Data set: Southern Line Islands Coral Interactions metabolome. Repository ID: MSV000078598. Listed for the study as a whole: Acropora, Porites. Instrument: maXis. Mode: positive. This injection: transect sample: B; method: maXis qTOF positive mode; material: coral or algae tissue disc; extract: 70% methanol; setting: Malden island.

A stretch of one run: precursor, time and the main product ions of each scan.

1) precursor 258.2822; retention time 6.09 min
97.055 : 6713
97.992 : 5478
101.946 : 5341
104.985 : 1644
105.069 : 5751
111.034 : 7670
119.051 : 7123
124.958 : 3152
125.051 : 6987
126.088 : 3698
128.054 : 7397
133.052 : 9999
133.086 : 6576
134.078 : 685
134.992 : 1918
135.079 : 6440
136.086 : 4658
136.991 : 4931
147.058 : 7397
157.053 : 4245
175.079 : 8490
180.092 : 5341
181.052 : 5888
194.910 : 3425
198.913 : 6440
200.930 : 2876
209.045 : 5205
234.940 : 5751
235.096 : 4931
236.939 : 3425
241.031 : 5751
252.942 : 6161
258.284 : 4931

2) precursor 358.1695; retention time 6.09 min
133.066 : 3484
135.110 : 3181
147.029 : 8485
148.025 : 3940
151.082 : 3181
156.037 : 5229
159.009 : 3635
167.021 : 3332
167.106 : 3105
173.029 : 4167
178.124 : 3257
183.042 : 4621
185.010 : 3105
191.124 : 3559
209.215 : 4167
219.020 : 3484
219.050 : 4394
228.056 : 9696
232.260 : 4470
233.025 : 3711
237.062 : 3332
240.164 : 3635
243.109 : 3635
251.175 : 3484
277.142 : 6967
278.135 : 3181
279.005 : 3484
293.054 : 9999
294.873 : 3181
301.137 : 3559
303.185 : 3257
310.173 : 3332
311.062 : 3635
321.049 : 3181
321.115 : 3711
358.166 : 5756

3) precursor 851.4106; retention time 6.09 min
181.805 : 929
208.131 : 509
241.043 : 632
247.054 : 544
303.708 : 579
307.693 : 754
356.280 : 737
362.813 : 649
379.185 : 719
390.292 : 702
408.319 : 509
408.669 : 561
424.901 : 842
425.151 : 807
434.265 : 807
436.192 : 632
437.193 : 9999
437.889 : 561
438.194 : 4350
439.192 : 1421
440.214 : 1070
440.994 : 789
441.119 : 597
452.876 : 702
453.159 : 947
455.166 : 561
458.851 : 719
463.244 : 684
519.123 : 737
567.773 : 597
581.979 : 526
649.339 : 526
649.471 : 544
672.492 : 702
715.337 : 526
734.241 : 842

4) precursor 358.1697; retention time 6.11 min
128.983 : 2597
131.003 : 2937
135.078 : 2259
147.026 : 2768
156.036 : 6381
162.106 : 2259
167.072 : 2373
173.021 : 3108
182.031 : 2259
189.047 : 2597
196.112 : 4858
197.117 : 2541
205.118 : 5424
209.107 : 3051
219.088 : 2712
220.939 : 3164
227.051 : 2656
228.054 : 5537
233.037 : 2259
241.944 : 2259
243.100 : 2712
263.237 : 2317
269.079 : 2485
277.140 : 9999
282.293 : 2712
289.153 : 2317
290.118 : 2712
293.056 : 4238
312.051 : 2824
319.190 : 2824
321.949 : 2541
328.138 : 2824
331.228 : 2373
338.868 : 2768
341.187 : 2937
358.165 : 2259

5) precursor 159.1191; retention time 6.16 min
101.950 : 2824
103.054 : 2671
115.057 : 6410
116.060 : 3510
116.971 : 2976
117.069 : 9999
118.074 : 2976
128.061 : 4504
129.070 : 6791
130.064 : 1527
131.058 : 3589
131.088 : 4350
132.096 : 4426
141.062 : 3359
142.087 : 2519
143.071 : 3205
144.099 : 3589

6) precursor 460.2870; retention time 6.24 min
104.118 : 3156
105.072 : 2961
128.034 : 2368
143.021 : 2302
145.990 : 2500
156.037 : 2566
183.117 : 2895
194.999 : 3288
199.021 : 3684
217.048 : 2434
229.059 : 3093
243.131 : 4079
247.079 : 2632
256.885 : 2566
259.136 : 2763
277.114 : 2895
286.051 : 2302
289.007 : 3618
302.181 : 2697
303.171 : 2302
323.178 : 2697
337.272 : 6313
338.285 : 2302
341.246 : 2895
349.205 : 2895
362.214 : 2763
395.776 : 2368
399.226 : 4211
417.109 : 3420
417.240 : 9999
417.780 : 2368
418.305 : 2434
419.234 : 3288
427.008 : 3027
440.325 : 2961
460.293 : 2302

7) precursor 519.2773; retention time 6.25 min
104.110 : 2071
105.068 : 1126
124.081 : 1284
131.003 : 946
135.059 : 1058
146.983 : 969
147.070 : 1194
163.091 : 991
166.060 : 923
184.072 : 9232
195.065 : 946
207.130 : 1081
232.023 : 1194
236.155 : 1014
263.076 : 991
270.307 : 969
271.130 : 9999
271.182 : 969
272.134 : 6645
273.147 : 1802
273.182 : 1036
317.120 : 1081
319.123 : 946
323.099 : 946
359.069 : 1081
372.287 : 1103
390.315 : 1058
391.059 : 946
395.190 : 1149
415.290 : 991
431.234 : 1081
431.276 : 1532
447.167 : 946
473.075 : 946
474.175 : 1284
512.487 : 1194

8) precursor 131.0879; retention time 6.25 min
91.999 : 481
115.055 : 9999
116.063 : 5000
116.930 : 2885

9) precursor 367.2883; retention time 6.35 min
72.907 : 4052
95.088 : 3332
107.089 : 3203
109.105 : 3137
111.047 : 3593
111.118 : 3071
116.986 : 2614
118.921 : 2614
123.078 : 2942
123.111 : 3269
124.083 : 4118
139.147 : 2876
147.005 : 2614
147.116 : 2810
150.134 : 3659
153.134 : 2614
155.001 : 2942
159.117 : 3005
175.092 : 3269
177.163 : 2942
179.141 : 9999
189.126 : 3137
196.140 : 3005
201.003 : 2614
201.124 : 2744
203.177 : 3332
210.964 : 2876
224.199 : 3005
227.108 : 2810
246.926 : 3593
251.194 : 2876
263.101 : 3005
303.271 : 5161
309.157 : 3071
331.262 : 4836
350.262 : 2680

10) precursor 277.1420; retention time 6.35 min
98.974 : 2317
104.109 : 2439
112.022 : 2622
112.991 : 2622
130.073 : 3901
131.006 : 2866
131.080 : 4633
137.060 : 9999
140.986 : 2866
147.116 : 2561
149.025 : 4633
156.039 : 4389
158.037 : 2500
183.066 : 3232
186.981 : 2317
191.019 : 2561
192.958 : 4023
198.931 : 3049
209.160 : 2805
216.936 : 3415
218.087 : 2561
226.015 : 3962
228.974 : 2500
229.119 : 3110
231.030 : 2317
231.148 : 3293
237.105 : 2439
237.252 : 2866
237.945 : 3110
241.007 : 2317
247.120 : 2439
252.119 : 3354
258.037 : 2683
260.156 : 3171
267.953 : 2378
272.928 : 2439

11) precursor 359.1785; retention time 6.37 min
95.082 : 5765
107.050 : 6001
109.066 : 6237
138.024 : 5529
145.099 : 5411
147.115 : 4706
149.131 : 4942
159.114 : 4588
165.025 : 4706
176.036 : 4706
215.014 : 7059
219.043 : 5296
229.108 : 9999
233.082 : 4352
237.028 : 4706
243.087 : 5765
245.034 : 5178
247.223 : 7531
249.182 : 4942
260.711 : 5883
261.177 : 5060
275.139 : 5647
278.141 : 9648
280.136 : 6237
282.122 : 7174
283.082 : 5178
293.059 : 5529
298.122 : 4706
301.109 : 5296
302.132 : 5296
311.058 : 6119
313.209 : 5411
316.189 : 4234
317.187 : 4824
353.273 : 5765

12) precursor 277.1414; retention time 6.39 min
88.889 : 5000
103.054 : 4787
119.083 : 4892
121.121 : 4787
124.987 : 4575
133.031 : 6274
133.059 : 4575
139.078 : 4362
149.022 : 5000
152.986 : 5639
168.041 : 3935
177.005 : 4575
177.932 : 3618
178.073 : 4362
183.001 : 3935
184.948 : 3830
191.033 : 3830
205.015 : 3935
211.101 : 5317
212.103 : 4787
213.127 : 4787
216.940 : 9999
218.184 : 5746
220.022 : 3618
223.094 : 6489
229.104 : 7660
233.140 : 3830
234.947 : 8510
243.979 : 5000
249.143 : 5424
265.127 : 3830
267.058 : 5214
272.176 : 5532
275.086 : 4787
275.139 : 3935
275.287 : 5849

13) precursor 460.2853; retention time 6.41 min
62.949 : 738
101.016 : 773
120.966 : 791
127.042 : 721
136.923 : 721
145.997 : 1582
169.054 : 721
170.109 : 703
176.989 : 791
184.002 : 703
201.102 : 843
221.087 : 809
229.110 : 721
230.135 : 721
234.931 : 897
236.151 : 1582
239.058 : 826
239.991 : 721
249.110 : 826
271.146 : 703
304.173 : 773
323.157 : 791
328.109 : 949
329.174 : 756
337.273 : 2846
338.281 : 738
339.289 : 703
366.199 : 773
367.029 : 756
398.350 : 791
398.458 : 773
399.223 : 1160
400.044 : 984
417.236 : 9999
418.236 : 2390
419.243 : 1142

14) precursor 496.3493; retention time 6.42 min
97.104 : 843
137.095 : 939
156.034 : 920
167.180 : 1034
181.004 : 1322
184.074 : 9999
185.078 : 1399
196.051 : 958
207.098 : 843
216.983 : 900
226.949 : 1341
236.151 : 4387
237.147 : 862
239.055 : 920
243.964 : 920
249.188 : 1609
250.174 : 900
251.128 : 958
252.132 : 1073
257.249 : 881
272.137 : 1590
272.991 : 881
292.159 : 881
295.154 : 881
305.205 : 881
313.271 : 2126
372.172 : 920
372.210 : 843
383.219 : 881
392.915 : 920
433.194 : 939
434.220 : 862
470.287 : 958
478.351 : 862
493.323 : 900
494.298 : 1073

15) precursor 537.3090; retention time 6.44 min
104.104 : 1217
123.076 : 1146
127.031 : 1193
133.105 : 1050
164.153 : 1169
171.008 : 1265
176.156 : 1193
185.045 : 1217
233.088 : 5131
271.130 : 2291
275.044 : 1146
286.172 : 1002
286.308 : 1265
286.947 : 1241
287.106 : 1002
287.970 : 1146
288.037 : 1050
289.155 : 3747
290.159 : 1026
291.197 : 1217
296.983 : 1050
301.673 : 1312
317.156 : 1217
375.270 : 1098
392.663 : 1050
413.184 : 1026
414.415 : 1169
417.256 : 1098
434.208 : 1050
453.243 : 1098
470.564 : 1050
497.034 : 1217
525.273 : 1193
535.289 : 1312
535.365 : 1337
537.304 : 9999

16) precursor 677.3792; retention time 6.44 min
163.152 : 1126
172.033 : 1821
215.146 : 1390
221.179 : 1423
222.112 : 1457
226.961 : 1357
245.215 : 1225
271.120 : 1126
295.195 : 1523
303.005 : 1159
311.156 : 1556
323.193 : 1490
351.160 : 1457
357.228 : 1258
357.296 : 1523
363.268 : 1225
390.308 : 1390
393.180 : 1490
407.207 : 1225
408.307 : 1523
422.264 : 1390
423.242 : 1423
423.918 : 2218
427.252 : 1655
457.322 : 1722
469.059 : 1457
509.307 : 1159
534.781 : 1159
535.480 : 1589
541.346 : 1390
598.799 : 1258
617.227 : 1589
633.998 : 1291
637.918 : 1854
648.473 : 1523
677.371 : 9999

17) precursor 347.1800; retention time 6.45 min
51.899 : 2085
60.060 : 2702
95.086 : 2085
109.101 : 3650
115.975 : 2132
117.071 : 2275
123.109 : 2085
129.074 : 1943
133.102 : 2322
162.061 : 2085
163.147 : 2228
172.101 : 2417
179.108 : 1896
179.143 : 4455
181.154 : 2180
191.020 : 2558
198.965 : 2228
200.107 : 2132
206.203 : 2464
219.044 : 2369
227.065 : 2085
240.103 : 2464
266.155 : 2037
277.134 : 2322
279.887 : 2132
289.173 : 2275
290.163 : 2464
291.123 : 2464
292.112 : 2037
301.110 : 1943
302.891 : 2085
303.258 : 5546
331.271 : 2702
344.305 : 2890
345.211 : 2702
347.182 : 9999

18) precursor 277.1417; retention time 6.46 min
75.973 : 2942
103.026 : 3203
107.085 : 2942
112.991 : 2876
126.066 : 3791
131.002 : 9999
133.063 : 3071
134.025 : 4052
136.930 : 2876
136.988 : 2614
140.052 : 3530
145.105 : 2614
147.034 : 3332
149.020 : 3071
156.033 : 6991
158.996 : 2876
161.059 : 4052
161.117 : 3269
162.949 : 2876
167.022 : 4707
171.902 : 2744
191.030 : 3005
194.912 : 2744
195.073 : 2680
195.148 : 2614
198.962 : 2744
201.087 : 3593
208.016 : 2810
217.036 : 2680
220.052 : 2876
234.949 : 3921
236.982 : 4379
240.997 : 3530
246.985 : 2876
254.975 : 2942
275.278 : 3005

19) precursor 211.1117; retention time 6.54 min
98.986 : 9999
103.062 : 4570
114.973 : 3523
115.055 : 6952
116.928 : 2761
117.062 : 2666
124.951 : 4379
125.067 : 3237
128.062 : 5239
129.074 : 2285
134.943 : 4665
136.927 : 3332
139.006 : 3808
140.951 : 2856
142.080 : 3237
143.081 : 1428
150.952 : 5141
153.153 : 1809
154.944 : 3713
168.971 : 4665
169.131 : 3713
182.009 : 3618
203.062 : 3332

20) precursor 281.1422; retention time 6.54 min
94.018 : 790
101.962 : 948
102.965 : 870
105.080 : 810
107.027 : 1542
108.082 : 1028
110.101 : 969
117.064 : 988
118.920 : 3440
118.977 : 969
120.915 : 751
121.024 : 790
122.915 : 870
133.072 : 810
136.862 : 751
136.931 : 9999
139.006 : 1008
146.903 : 948
146.923 : 771
149.025 : 1443
152.110 : 850
153.065 : 929
154.941 : 2391
154.964 : 810
158.996 : 830
162.941 : 909
164.025 : 850
172.953 : 1501
174.955 : 870
177.001 : 771
190.961 : 889
195.156 : 830
224.123 : 969
225.052 : 771
257.977 : 810
279.237 : 830

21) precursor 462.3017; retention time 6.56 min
120.968 : 688
136.930 : 476
146.000 : 582
154.939 : 545
236.149 : 418
339.286 : 2688
340.290 : 815
401.244 : 1206
402.245 : 640
419.253 : 9999
420.257 : 1629
421.258 : 497
435.224 : 513
453.226 : 587
460.305 : 508

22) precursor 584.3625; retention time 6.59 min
124.018 : 2447
176.158 : 3073
199.147 : 2135
242.284 : 3437
271.134 : 3020
296.797 : 2396
305.942 : 2707
309.210 : 2396
311.123 : 3176
316.851 : 2084
317.217 : 2344
319.222 : 2187
335.115 : 2084
337.109 : 2761
337.370 : 2084
383.222 : 2291
409.252 : 2084
416.138 : 2551
419.259 : 2707
426.284 : 2291
447.727 : 2084
453.233 : 2291
458.194 : 2187
460.215 : 2344
462.302 : 2240
464.238 : 2812
468.269 : 2084
479.259 : 3437
482.227 : 2396
484.281 : 5624
508.255 : 2135
525.272 : 9999
526.286 : 3542
527.268 : 3488
582.389 : 2084
584.362 : 2291

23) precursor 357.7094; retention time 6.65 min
105.068 : 4782
108.961 : 5219
109.059 : 5434
133.098 : 5219
135.117 : 9999
139.078 : 5541
140.993 : 5761
150.090 : 5654
153.055 : 6630
161.961 : 4455
175.016 : 4890
175.155 : 4238
184.075 : 5654
199.052 : 4348
202.963 : 4455
237.009 : 4890
241.056 : 4782
254.206 : 4238
258.283 : 5654
259.116 : 4782
268.295 : 4130
269.124 : 4565
277.836 : 4455
279.155 : 5219
293.052 : 4021
293.108 : 4672
301.126 : 5000
305.146 : 4565
324.191 : 4238
338.358 : 5761
355.187 : 5434

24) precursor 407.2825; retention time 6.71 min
95.088 : 2500
104.105 : 3310
105.070 : 2500
118.916 : 2771
121.097 : 2905
128.060 : 3039
133.062 : 2973
133.100 : 3379
137.000 : 2771
144.097 : 2500
149.082 : 2771
152.040 : 2837
162.947 : 2500
167.072 : 3715
181.966 : 3108
184.069 : 2634
187.133 : 2634
194.995 : 2568
198.970 : 2500
251.124 : 2634
254.003 : 2905
261.174 : 2771
263.098 : 2837
265.006 : 3176
293.170 : 2568
293.200 : 2634
295.115 : 3513
306.109 : 3108
309.153 : 4189
321.113 : 2905
333.234 : 4055
341.245 : 2771
363.150 : 2702
389.267 : 9999
405.235 : 2905
405.242 : 2568

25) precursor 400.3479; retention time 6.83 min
104.107 : 3125
109.101 : 3264
117.068 : 2846
130.032 : 3818
132.104 : 3125
132.965 : 3610
133.065 : 3471
136.934 : 3542
141.091 : 3750
144.103 : 5556
151.143 : 2917
156.916 : 4028
161.104 : 2846
162.951 : 3957
166.975 : 3471
184.082 : 3056
186.130 : 2917
215.018 : 3818
223.997 : 2846
227.042 : 2986
228.978 : 3264
228.999 : 2986
233.217 : 2986
238.250 : 2917
239.233 : 3542
252.025 : 2986
257.243 : 3056
261.117 : 3193
278.079 : 3681
285.143 : 3403
294.802 : 3818
341.232 : 3056
349.208 : 3750
365.282 : 3471
385.182 : 3403
400.343 : 9999

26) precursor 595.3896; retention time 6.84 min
104.108 : 708
167.106 : 472
184.075 : 584
223.030 : 607
251.132 : 472
257.307 : 483
258.967 : 472
272.129 : 550
286.310 : 562
295.144 : 629
296.016 : 517
306.149 : 517
307.121 : 461
309.133 : 708
321.235 : 854
326.159 : 562
327.144 : 618
343.224 : 472
345.159 : 472
345.250 : 573
347.220 : 618
348.183 : 595
349.180 : 1090
389.315 : 539
393.255 : 517
411.245 : 494
417.208 : 528
438.340 : 472
445.268 : 483
468.755 : 472
474.189 : 539
501.326 : 562
506.257 : 506
535.296 : 584
593.306 : 742
595.384 : 9999

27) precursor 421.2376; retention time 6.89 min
127.038 : 1139
146.985 : 1341
147.043 : 1139
147.118 : 1645
155.067 : 1063
169.033 : 987
181.047 : 1089
187.109 : 1266
205.112 : 1063
221.056 : 4809
223.071 : 1266
241.183 : 1215
251.081 : 1139
258.147 : 1240
259.133 : 1012
261.152 : 1240
263.127 : 1038
277.031 : 1089
277.057 : 1012
290.138 : 1215
313.209 : 1012
315.210 : 987
318.171 : 1012
319.176 : 1316
321.146 : 1139
322.138 : 1341
335.184 : 2202
347.259 : 962
366.187 : 1089
373.252 : 1367
383.102 : 1164
389.258 : 3545
389.309 : 1164
390.262 : 1164
414.877 : 1240
419.278 : 9999

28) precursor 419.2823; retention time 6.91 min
116.058 : 1022
127.036 : 911
131.085 : 1022
138.062 : 956
145.098 : 1022
155.066 : 1022
159.115 : 911
168.971 : 933
169.106 : 1333
170.026 : 1089
171.115 : 1022
185.127 : 1133
197.130 : 1044
219.108 : 956
221.060 : 978
223.925 : 1155
227.079 : 1000
245.121 : 911
251.137 : 978
251.185 : 1044
257.188 : 911
259.104 : 1044
270.332 : 1000
277.119 : 978
278.092 : 956
289.122 : 911
293.164 : 911
299.109 : 1044
303.157 : 911
318.181 : 1089
335.254 : 1111
343.190 : 1111
389.261 : 1289
399.300 : 1022
417.217 : 1022
419.277 : 9999

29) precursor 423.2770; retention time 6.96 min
110.976 : 4951
117.073 : 4758
141.145 : 4853
145.100 : 4370
149.131 : 4660
153.985 : 4853
165.084 : 4174
167.003 : 4951
167.868 : 4272
192.953 : 4077
225.115 : 4563
227.073 : 4174
230.045 : 4272
233.143 : 5048
237.043 : 4563
241.136 : 5532
241.158 : 4370
245.090 : 5244
258.870 : 3979
275.155 : 4272
285.025 : 4370
293.133 : 4174
306.887 : 3979
311.197 : 4758
327.185 : 4370
328.199 : 5341
329.163 : 5146
333.100 : 4660
333.201 : 4272
345.213 : 5146
350.090 : 4370
357.175 : 4174
390.319 : 3979
420.180 : 4077
420.273 : 7475
421.289 : 9999

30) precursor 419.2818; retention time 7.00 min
120.102 : 1306
131.085 : 857
140.143 : 1598
146.106 : 975
146.990 : 916
151.141 : 994
156.081 : 838
157.040 : 1365
158.997 : 780
164.063 : 916
213.003 : 838
220.135 : 799
227.117 : 838
235.132 : 1014
235.163 : 760
249.176 : 877
261.138 : 1033
262.140 : 916
285.096 : 897
293.134 : 975
294.138 : 916
297.282 : 818
303.168 : 877
312.389 : 916
315.075 : 780
327.180 : 799
331.257 : 780
333.162 : 877
339.227 : 818
341.264 : 897
365.148 : 857
403.096 : 897
413.750 : 1130
417.258 : 936
417.290 : 818
419.277 : 9999
